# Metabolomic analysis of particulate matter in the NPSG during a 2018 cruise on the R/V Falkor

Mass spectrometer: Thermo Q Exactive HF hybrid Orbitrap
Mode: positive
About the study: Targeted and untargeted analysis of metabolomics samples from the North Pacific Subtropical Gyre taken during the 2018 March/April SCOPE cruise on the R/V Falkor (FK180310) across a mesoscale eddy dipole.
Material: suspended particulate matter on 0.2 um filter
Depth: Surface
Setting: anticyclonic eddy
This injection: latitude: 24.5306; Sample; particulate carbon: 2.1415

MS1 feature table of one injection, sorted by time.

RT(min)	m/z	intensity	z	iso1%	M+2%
5.80	411.990	1.1e5	-	-	-
5.80	274.274	9.8e4	-	-	-
5.80	126.105	8.7e4	-	-	-
5.80	398.239	8.6e4	-	-	-
5.80	379.215	8.6e4	-	-	-
5.80	237.911	7.3e4	-	-	-
5.80	313.044	7.1e4	-	-	-
5.80	259.154	7.0e4	-	-	-
5.80	322.223	6.8e4	-	-	-
5.80	339.180	6.4e4	-	-	-
5.80	140.079	6.1e4	-	-	-
5.82	283.154	1.7e5	-	-	-
5.82	228.160	9.1e4	-	-	-
5.82	275.149	8.6e4	-	-	-
5.82	399.200	6.8e4	-	-	-
5.82	85.029	6.8e4	-	-	-
5.82	382.207	6.4e4	-	-	-
5.82	140.107	6.0e4	-	-	-
5.83	150.059	2.2e5	-	-	-
5.83	300.181	8.6e4	-	-	-
5.83	100.113	8.2e4	-	-	-
5.83	272.186	7.9e4	-	-	-
5.83	64.017	7.7e4	-	-	-
5.83	147.984	7.5e4	-	-	-
5.83	311.148	7.3e4	-	-	-
5.83	244.118	6.3e4	-	-	-
5.83	220.155	5.9e4	-	-	-
5.85	110.060	1.6e5	-	-	-
5.85	362.181	6.4e4	-	-	-
5.85	343.212	5.5e4	-	-	-
5.85	292.212	4.8e4	-	-	-
5.86	271.191	6.8e4	-	-	-
5.86	462.270	6.0e4	-	-	-
5.88	197.154	1.3e5	-	-	-
5.88	107.072	9.0e4	-	-	-
5.88	113.000	5.3e4	-	-	-
5.89	240.123	8.7e4	-	-	-
5.89	269.088	8.0e4	-	-	-
5.89	448.254	7.8e4	-	-	-
5.89	172.133	7.6e4	-	-	-
5.89	257.101	6.0e4	-	-	-
5.91	119.086	2.0e5	-	-	-
5.91	222.134	1.3e5	-	-	-
5.91	289.165	8.6e4	-	-	-
5.91	187.144	7.4e4	-	-	-
5.91	130.050	6.8e4	-	-	-
5.91	268.154	6.5e4	-	-	-
5.91	313.144	5.0e4	-	-	-
5.92	329.196	7.4e4	-	-	-
5.92	161.133	6.6e4	-	-	-
5.92	420.223	6.1e4	-	-	-
5.92	70.066	6.0e4	-	-	-
5.92	188.092	4.9e4	-	-	-
5.97	84.064	9.6e4	-	-	-
6.00	138.137	7.6e4	-	-	-
6.01	139.087	6.0e4	-	-	-
6.01	318.228	6.0e4	-	-	-
6.01	137.107	5.0e4	-	-	-
6.03	251.985	6.2e4	-	-	-
6.03	406.208	5.6e4	-	-	-
6.03	88.040	5.2e4	-	-	-
6.03	89.060	4.9e4	-	-	-
6.03	221.154	4.9e4	-	-	-
6.05	188.071	1.8e5	-	-	-
6.05	93.138	9.8e4	-	-	-
6.06	182.118	5.3e4	-	-	-
6.08	60.065	5.5e4	-	-	-
6.08	110.069	5.2e4	-	-	-
6.09	231.116	6.6e4	-	-	-
6.09	311.148	6.0e4	-	-	-
6.09	296.170	6.0e4	-	-	-
6.09	101.108	6.0e4	-	-	-
6.11	205.097	1.6e5	-	-	-
6.11	208.116	7.6e4	-	-	-
6.11	274.129	6.1e4	-	-	-
6.11	402.249	5.6e4	-	-	-
6.11	339.180	5.5e4	-	-	-
6.11	222.149	5.5e4	-	-	-
6.11	193.086	4.8e4	-	-	-
6.12	191.089	8.3e4	-	-	-
6.12	71.050	5.2e4	-	-	-
6.12	197.081	5.2e4	-	-	-
6.14	205.090	1.6e5	-	-	-
6.14	348.149	1.1e5	-	-	-
6.14	273.170	6.9e4	-	-	-
6.14	136.076	6.2e4	-	-	-
6.15	171.065	2.0e5	-	-	-
6.15	149.133	7.6e4	-	-	-
6.15	286.165	6.4e4	-	-	-
6.15	398.239	6.2e4	-	-	-
6.15	101.080	6.1e4	-	-	-
6.15	422.275	6.0e4	-	-	-
6.15	277.200	5.5e4	-	-	-
6.17	262.129	5.5e4	-	-	-
6.17	232.191	5.4e4	-	-	-
6.17	126.092	5.3e4	-	-	-
6.17	205.123	5.3e4	-	-	-
6.18	176.092	1.8e5	-	-	-
6.18	143.070	9.5e4	-	-	-
6.18	147.984	7.1e4	-	-	-
